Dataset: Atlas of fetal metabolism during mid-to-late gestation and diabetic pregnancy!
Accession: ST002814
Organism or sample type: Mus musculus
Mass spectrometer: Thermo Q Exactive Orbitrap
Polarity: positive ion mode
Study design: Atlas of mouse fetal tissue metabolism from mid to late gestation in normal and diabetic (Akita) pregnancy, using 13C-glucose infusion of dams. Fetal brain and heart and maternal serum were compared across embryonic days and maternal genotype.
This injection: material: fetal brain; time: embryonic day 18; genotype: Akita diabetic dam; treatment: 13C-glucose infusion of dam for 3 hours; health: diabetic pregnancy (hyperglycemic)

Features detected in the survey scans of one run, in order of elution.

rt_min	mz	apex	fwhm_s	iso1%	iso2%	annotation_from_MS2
6.35	162.166	5.9e5	16	8	-
6.35	162.119	4.6e5	22	-	-
6.35	162.056	3.8e5	16	15	-
6.35	163.109	2.8e5	26	-	-
6.35	160.126	2.2e5	22	-	-
6.35	160.187	2.2e5	19	-	-
6.35	160.154	1.9e5	26	-	-
6.41	162.112	7.5e7	22	8	1	C7H16NO3+
6.41	247.057	5.8e5	19	7	-
6.46	104.071	2.8e6	41	5	1
6.52	259.092	2.9e6	19	11	2	C10H15N2O6+
6.52	284.133	6.6e5	23	11	18	C10H22NO8+
6.52	203.052	3.8e5	19	17	8
6.57	322.106	3.5e5	19	11	-
6.57	192.050	2.0e5	32	-	-
6.62	349.117	4.0e6	22	13	4	C12H21N4O6S+
6.62	315.158	3.1e5	38	13	-
6.62	241.129	2.5e5	19	12	-
6.62	90.055	2.1e5	19	-	-
6.62	183.086	2.0e5	25	13	-
6.68	134.081	8.6e5	25	-	-	C5H12NO3+
6.73	205.068	8.5e5	19	12	6
6.73	120.030	4.1e5	19	-	-
6.73	120.051	3.7e5	19	6	-
6.78	191.102	3.2e6	19	7	1
6.78	148.097	6.1e5	25	6	-
6.78	310.112	5.7e5	22	14	7
6.78	132.065	4.7e5	22	-	-
6.78	120.079	4.5e5	16	-	-
6.78	120.101	4.1e5	22	5	-
6.78	142.047	3.7e5	16	-	-
6.78	332.094	3.2e5	16	17	-
6.78	120.069	2.6e5	19	-	-
6.78	429.170	2.1e5	19	20	-
6.78	250.050	2.0e5	29	8	-
6.83	120.066	5.0e7	19	0	1	C4H10NO3+
6.83	212.095	2.5e7	45	7	5	C7H18NO4S+
6.83	102.055	2.9e6	19	5	1
6.83	121.069	2.3e6	19	1	-
6.83	229.118	1.4e6	48	-	-
6.83	74.061	1.0e6	19	-	-
6.83	331.152	8.0e5	22	13	5
6.83	263.073	7.8e5	12	12	-
6.83	276.191	7.4e5	19	13	-	C12H26N3O4+
6.88	266.123	3.1e5	16	-	-
6.88	120.080	2.8e5	22	-	-
6.88	120.061	2.7e5	19	-	-
6.94	108.011	4.0e5	13	-	-
6.94	495.108	3.5e5	15	-	-
6.99	245.080	1.3e6	18	6	-
6.99	170.057	9.9e5	18	-	-
6.99	336.086	5.0e5	15	-	-
6.99	174.087	4.1e5	15	-	-
6.99	343.153	2.7e5	15	-	-
6.99	620.123	2.1e5	12	-	-
6.99	247.139	2.0e5	18	-	-
7.04	132.066	1.2e7	15	6	-
7.04	143.048	6.3e6	12	-	-
7.04	362.083	1.4e6	15	10	-
7.04	258.121	5.5e5	18	-	-
7.04	259.107	5.3e5	15	-	-
7.04	126.007	4.3e5	33	-	-
7.04	126.026	3.6e5	9	-	-
7.04	361.086	3.6e5	15	-	-
7.04	258.128	3.5e5	15	-	-
7.09	258.109	1.7e8	18	9	1	C8H21NO6P+
7.09	133.074	2.2e6	9	-	-
7.09	284.106	9.2e5	18	-	-
7.09	261.119	7.0e5	18	-	-
7.09	148.003	6.6e5	33	-	-
7.09	167.048	6.3e5	24	-	-
7.09	262.102	6.0e5	12	-	-
7.09	126.027	4.6e5	24	-	-
7.09	124.999	3.9e5	15	-	-
7.09	92.062	3.3e5	9	-	-
7.09	231.145	2.6e5	21	-	-
7.09	283.109	2.5e5	18	-	-
7.09	104.107	2.2e5	18	-	-
7.09	184.073	2.2e5	18	-	-	C5H15NO4P [M]+
7.14	126.022	8.2e7	24	2	4
7.14	251.036	2.4e7	21	4	8	C4H15N2O6S2+
7.14	132.116	5.8e6	11	-	-
7.14	376.050	4.6e6	21	6	12
7.14	108.012	2.5e6	24	-	-
7.14	501.065	1.9e6	14	11	15
7.14	626.079	1.5e6	17	13	23
7.14	518.091	1.2e6	14	19	14
7.14	149.083	1.0e6	9	-	-
7.14	393.076	9.9e5	17	-	-
7.14	257.996	7.1e5	24	-	-
7.14	127.021	7.0e5	24	-	-
7.14	145.044	3.2e5	18	-	-
7.14	257.079	3.1e5	21	-	-
7.14	127.019	2.8e5	21	-	-
7.14	643.105	1.9e5	17	-	-
7.19	132.071	5.2e6	14	-	-
7.19	389.178	3.4e6	14	14	-
7.19	132.091	3.3e6	27	-	-
7.19	465.098	1.2e6	14	19	-
7.19	257.999	9.0e5	21	-	-
7.19	126.006	8.6e5	17	-	-
7.19	125.984	7.8e5	17	-	-
7.19	126.017	5.8e5	21	-	-
7.19	590.112	5.6e5	14	-	-
7.19	87.079	2.7e5	9	-	-
7.19	715.125	2.7e5	11	-	-
7.19	468.107	2.5e5	14	-	-
7.19	72.055	2.3e5	11	-	-
7.23	132.036	9.2e6	15	3	-
7.23	132.059	8.8e6	18	-	-
7.23	90.055	8.7e6	27	10	-
7.23	215.069	5.6e6	18	12	6
7.23	93.065	1.9e6	27	-	-
7.23	218.079	1.4e6	18	-	-
7.23	343.163	7.4e5	36	-	-
7.23	126.036	5.1e5	24	-	-
7.23	133.038	4.6e5	12	-	-
7.28	132.060	8.6e6	24	5	2
7.28	132.072	6.2e6	24	-	-
7.28	130.050	4.0e6	15	-	-
7.28	132.097	2.0e6	33	-	-
7.28	132.068	1.8e6	33	-	-
7.28	132.086	1.4e6	33	-	-
7.28	598.098	3.2e5	24	-	-
7.28	522.119	2.2e5	21	-	-
7.28	507.119	2.2e5	15	-	-
7.28	473.083	2.1e5	21	-	-
7.28	257.091	2.0e5	18	-	-
7.33	132.076	1.0e9	30	0	-	C4H10N3O2+
7.33	133.080	4.7e7	27	2	1
7.33	263.145	2.4e7	21	9	1	C8H19N6O4+
7.33	133.074	1.1e7	18	5	-
7.33	72.056	4.3e5	21	-	-
7.33	84.045	2.4e5	24	-	-
7.33	272.090	2.3e5	24	-	-
7.39	132.117	9.5e6	24	6	-
7.39	348.069	9.0e6	24	10	2
7.39	132.082	6.6e6	30	-	-
7.39	132.081	6.3e6	27	-	-
7.39	132.085	1.8e6	33	-	-
7.39	264.142	4.7e5	18	-	-
7.39	479.138	3.4e5	18	-	-
7.39	789.128	3.1e5	18	-	-
7.39	136.061	2.4e5	30	-	-
7.39	235.041	2.4e5	18	-	-
7.39	123.055	2.1e5	24	-	-
7.44	664.115	2.2e6	24	28	13
7.44	132.088	1.4e6	18	-	-
7.44	278.145	5.9e5	18	27	-
7.44	132.101	4.8e5	27	-	-
7.44	230.095	3.3e5	33	-	-
7.49	132.094	8.7e6	24	5	-
7.49	114.066	1.7e6	39	-	-
7.49	110.027	9.8e5	21	-	-
7.49	332.561	9.4e5	21	33	-
7.49	147.123	4.1e5	27	-	-
7.49	217.129	3.3e5	21	-	-
7.49	129.066	2.3e5	15	-	-
7.54	147.076	5.6e7	27	14	15	Glutamine, C5H10N2O3 [M+H]+
7.54	130.050	7.3e6	21	17	7
7.54	133.061	2.2e6	27	-	-
7.54	104.070	7.0e5	15	-	-
7.54	148.073	5.5e5	27	-	-
7.54	151.090	5.4e5	21	-	-
7.59	150.086	2.1e6	27	-	-
7.59	147.057	5.0e5	33	-	-
7.59	293.144	4.0e5	18	31	-	C10H21N4O6+
7.59	147.082	3.8e5	21	-	-
7.59	190.118	3.8e5	24	-	-
7.59	106.077	3.5e5	9	-	-
7.59	147.081	2.8e5	18	-	-
7.59	433.105	2.4e5	17	-	-
7.59	473.119	2.1e5	21	-	-
7.64	146.092	8.1e5	21	-	-
7.64	106.050	4.6e5	12	-	-
7.64	147.095	4.3e5	30	-	-
7.69	148.060	1.5e7	12	-	-
7.69	308.090	1.4e7	23	11	4
7.69	150.067	5.0e6	12	-	-
7.69	149.064	4.5e6	12	-	-
7.69	446.186	1.1e6	18	18	-	C16H32NO13+
7.69	160.108	3.8e5	15	-	-
7.69	330.072	3.1e5	18	-	-
7.69	615.173	2.1e5	15	-	-
7.73	146.117	2.3e6	20	-	-
7.73	315.142	6.0e5	17	-	-
7.73	278.124	4.5e5	17	19	-
7.73	148.124	4.5e5	20	-	-
7.78	86.060	2.5e6	17	-	-
7.78	491.156	9.3e5	21	16	-
7.78	288.074	7.8e5	26	18	-
7.78	104.042	7.3e5	9	-	-
7.78	190.071	5.1e5	20	-	-
7.78	89.051	3.8e5	14	-	-
7.78	88.067	3.6e5	12	-	-
7.83	104.071	5.8e7	24	0	14
7.83	105.074	9.7e6	24	1	18
7.83	216.063	5.4e6	24	6	-
7.83	87.044	3.1e6	24	-	-
7.83	184.008	2.3e6	15	6	-
7.83	315.157	1.6e6	33	25	17
7.83	88.048	4.9e5	24	-	-
7.83	87.064	4.2e5	24	-	-
7.83	148.012	2.3e5	15	-	-
7.88	86.060	2.9e6	24	-	-
7.88	151.070	2.3e6	24	-	-
7.88	184.048	1.5e6	15	6	-
7.88	399.128	1.3e6	18	10	-
7.88	106.050	1.1e6	15	11	-
7.88	184.040	6.4e5	28	-	-
7.88	104.100	5.7e5	18	12	10
7.88	104.074	4.3e5	24	-	-
7.88	88.067	3.6e5	12	-	-
7.88	104.068	3.4e5	15	-	-
7.88	105.068	2.1e5	24	-	-
7.93	184.073	3.2e8	24	6	1	C5H15NO4P+
7.93	367.138	2.6e7	18	11	2	C10H29N2O8P2+
7.93	148.060	2.4e7	18	-	-	glutamic acid, C5H9NO4 [M+H]+
7.93	150.067	8.0e6	18	-	-
7.93	149.064	7.4e6	18	-	-
7.93	185.070	1.0e6	28	-	-
7.93	152.074	7.0e5	27	17	-
7.93	104.082	3.7e5	27	-	-
7.93	124.999	3.5e5	28	-	-
7.93	104.059	3.0e5	27	-	-
7.93	550.204	2.4e5	15	-	-
7.93	102.055	2.0e5	27	-	-
7.98	184.140	2.1e6	21	7	-
7.98	184.099	1.6e6	28	6	-
7.98	184.045	1.6e6	16	6	-
7.98	184.005	1.4e6	12	-	-
7.98	395.160	8.9e5	28	11	-
7.98	76.040	8.5e5	22	-	-
7.98	184.106	7.7e5	30	-	-
7.98	427.105	6.6e5	21	14	-
7.98	184.037	5.4e5	18	-	-
7.98	104.099	5.2e5	30	-	-
7.98	184.057	4.7e5	33	-	-
7.98	184.086	4.5e5	31	-	-
7.98	389.120	2.4e5	18	-	-
7.98	98.984	2.4e5	22	-	-
7.98	136.051	2.2e5	12	-	-
7.98	148.108	2.0e5	30	-	-
8.03	206.055	7.8e5	31	-	-
8.03	184.089	5.1e5	18	-	-
8.03	184.108	4.7e5	28	-	-
8.09	184.082	1.2e6	28	-	-
8.09	162.076	7.8e5	22	9	40
8.09	104.073	3.8e5	33	-	-
8.09	359.168	3.5e5	19	-	-
8.14	176.055	1.8e7	22	7	1
8.14	134.045	6.2e6	22	-	-
8.14	158.045	2.1e6	22	6	-
8.14	135.048	1.2e6	22	-	-
8.14	381.102	4.1e5	16	14	-
8.14	279.118	2.9e5	19	23	-
8.14	137.055	2.3e5	22	-	-
8.14	168.043	1.9e5	22	-	-
8.19	176.103	8.6e6	25	10	3
8.19	399.143	3.4e6	22	18	4	S-adenosyl-L-methionine, C15H22N6O5S [M+H]+
8.19	159.076	1.3e6	25	11	4
8.19	136.051	6.6e5	19	-	-
8.19	198.037	4.3e5	22	-	-
8.24	118.061	3.4e6	19	4	1
8.24	511.095	2.1e5	16	-	-
8.29	489.114	4.7e6	19	16	3	Citicoline, C14H26N4O11P2 [M+H]+
8.29	173.021	2.1e6	19	11	8
8.29	245.060	6.2e5	19	16	-
8.29	176.031	3.4e5	19	-	-
8.29	190.047	2.7e5	19	11	9
8.29	195.003	2.4e5	16	-	-
8.40	262.050	2.3e6	53	-	-
8.40	231.097	6.9e5	19	11	-
8.45	325.042	8.4e5	19	13	4
8.45	212.043	4.3e5	16	-	-
8.45	342.069	2.3e5	16	16	-
8.45	190.107	2.0e5	340	-	-	C8H16NO4+
8.50	608.087	1.4e6	19	25	14
8.50	625.114	5.7e5	19	25	13
8.50	204.086	3.5e5	16	10	-
8.50	191.066	3.0e5	19	8	-
8.56	428.036	7.2e6	19	12	3
8.56	192.032	9.3e5	25	15	8
8.61	569.055	6.3e5	19	15	5
8.66	325.092	2.8e5	22	-	-
8.66	710.073	2.7e5	19	22	-
8.66	142.072	2.3e5	13	-	-
8.66	142.009	2.0e5	16	-	-
8.71	142.026	2.2e7	22	0	1
8.71	156.077	3.5e6	50	7	-	C6H9N3O2 [M+H]+
8.71	283.045	3.1e6	22	4	2	C4H17N2O8P2+
8.71	424.064	1.1e6	16	7	-
8.71	353.113	8.0e5	22	10	4
8.71	565.083	4.9e5	16	10	-
8.71	164.008	3.5e5	34	-	-
8.77	143.030	5.1e5	19	-	-
8.77	276.155	2.3e5	16	-	-
8.82	223.074	5.4e5	25	9	4
8.82	349.054	2.9e5	19	13	-
8.87	268.102	2.9e5	25	9	-	C9H18NO8+
8.92	338.075	2.9e5	19	8	-
8.98	324.058	2.8e5	25	10	-
9.03	148.060	4.3e5	31	-	-
9.03	402.055	2.0e5	25	16	12
9.08	198.097	5.1e6	22	7	1
9.08	447.067	1.4e6	19	13	3
9.08	279.047	8.1e5	16	6	-
9.08	120.066	4.2e5	38	5	-
9.13	212.095	2.4e7	130	7	5	C7H18NO4S+
9.13	203.052	6.6e6	19	6	1
9.13	244.079	2.0e6	19	9	1
9.13	171.113	1.5e6	130	8	-	C8H15N2O2+
9.13	383.115	9.1e5	19	13	3
9.13	243.026	4.3e5	22	12	7
9.13	278.063	4.1e5	25	14	-
9.13	219.026	3.3e5	19	8	7
9.18	261.036	8.1e5	19	13	6
9.18	126.103	7.1e5	28	7	-	C6H12N3+
9.18	194.084	5.4e5	174	-	-
9.18	283.018	3.4e5	22	12	8
9.18	191.066	3.1e5	19	9	-
9.24	273.036	3.4e5	19	24	14
9.39	291.129	3.8e5	16	32	20
9.45	584.087	4.3e5	19	42	-	Uridine diphosphate glucose, C15H24N2O17P2 [M+NH4]+
9.45	427.094	3.2e5	19	16	8
9.50	405.008	2.5e5	25	11	-
9.55	205.154	6.6e5	26	10	-
9.55	212.012	2.0e5	57	6	-
9.60	508.002	2.1e6	22	13	5
9.60	364.064	1.2e6	19	12	3
9.60	422.035	6.2e5	19	13	5
9.60	239.138	4.0e5	588	13	-	C12H19N2O3+
9.60	570.998	3.5e5	23	27	17
9.60	212.091	2.9e5	62	-	-
9.66	243.074	6.3e5	32	-	-
9.66	243.026	3.5e5	19	13	-
9.66	709.933	2.2e5	42	-	-
9.66	710.077	2.1e5	48	-	-
9.71	278.063	1.4e6	20	12	6
9.71	261.036	7.9e5	20	12	7
9.71	225.015	4.1e5	20	13	-
9.71	242.641	3.0e5	23	23	-
9.71	283.018	2.9e5	20	15	7
9.71	375.114	2.1e5	16	14	-
9.71	621.443	2.0e5	45	-	-
9.71	621.318	2.0e5	45	-	-
9.82	175.144	2.6e6	23	8	-	C8H19N2O2+
9.88	350.155	3.2e5	23	13	-
9.88	287.087	2.7e5	16	12	-
9.88	131.118	2.3e5	26	15	25
9.93	305.097	2.0e7	16	13	3
9.93	631.169	4.5e6	13	26	9
9.93	327.079	2.8e6	22	13	3
9.93	148.060	1.7e6	16	7	-	C5H9NO4 [M+H]+
9.93	408.160	1.6e6	19	18	4
9.93	609.187	7.7e5	13	27	8
9.93	475.202	4.2e5	22	22	5
9.93	626.214	3.7e5	16	25	-
9.93	336.139	2.8e5	19	13	-
9.93	70.129	2.5e5	13	-	-
9.93	647.143	2.4e5	16	28	13
9.98	343.053	5.8e5	26	14	6
10.03	538.167	3.9e5	26	22	-
10.09	366.150	4.7e5	19	13	-
10.14	613.158	5.6e6	16	27	10
10.14	307.083	1.5e6	13	26	-
10.14	635.140	5.4e5	16	24	9
10.25	273.147	3.1e5	19	8	4
10.30	203.150	1.7e6	23	8	-	C8H19N4O2+
10.41	105.110	7.7e5	24	2	-
10.48	104.107	1.4e7	17	0	-	C5H14NO [M]+
10.65	444.030	5.4e5	21	12	3
10.71	215.016	4.1e5	20	-	-
10.99	189.159	4.9e6	24	9	-	C9H21N2O2+
10.99	103.087	2.3e5	27	-	-
11.04	191.139	7.8e5	24	8	-
11.10	464.080	2.5e5	17	41	28	2-[[9-[(2S,3S,4R,5R)-3,4-dihydroxy-5-(phosphonooxymethyl)oxolan-2-yl]purin-6-yl]amino]butanedioic acid, C14H18N5O11P [M+H]+
11.22	133.097	4.0e6	28	0	5
11.22	116.071	9.4e5	28	8	4
11.22	134.100	3.9e5	28	-	-
11.22	115.087	3.3e5	28	9	4
11.63	189.134	3.8e5	28	7	-	C7H17N4O2+
11.68	161.128	4.6e6	28	8	-	N-Methyllysine, C7H16N2O2 [M+H]+
12.26	169.094	7.6e5	17	-	-
12.26	191.076	2.3e5	14	-	-
12.32	358.200	1.7e6	30	14	4
12.32	293.218	3.8e5	20	13	-
12.32	147.106	2.1e5	26	-	-
12.38	147.113	3.2e7	30	0	1
12.38	148.116	2.2e6	30	2	1
12.38	184.073	3.0e5	33	7	-	C5H15NO4P [M]+
12.38	490.164	1.9e5	26	19	-
12.43	322.076	1.2e7	20	13	3	C11H16NO10+
12.43	468.181	4.2e6	17	20	5
12.43	130.086	1.8e6	26	8	-	C6H12NO2+
12.43	304.066	4.5e5	20	11	4
12.43	660.171	3.4e5	17	22	9
12.43	148.110	2.5e5	30	6	-
12.43	339.102	2.3e5	20	12	-
12.43	789.250	2.1e5	17	37	16
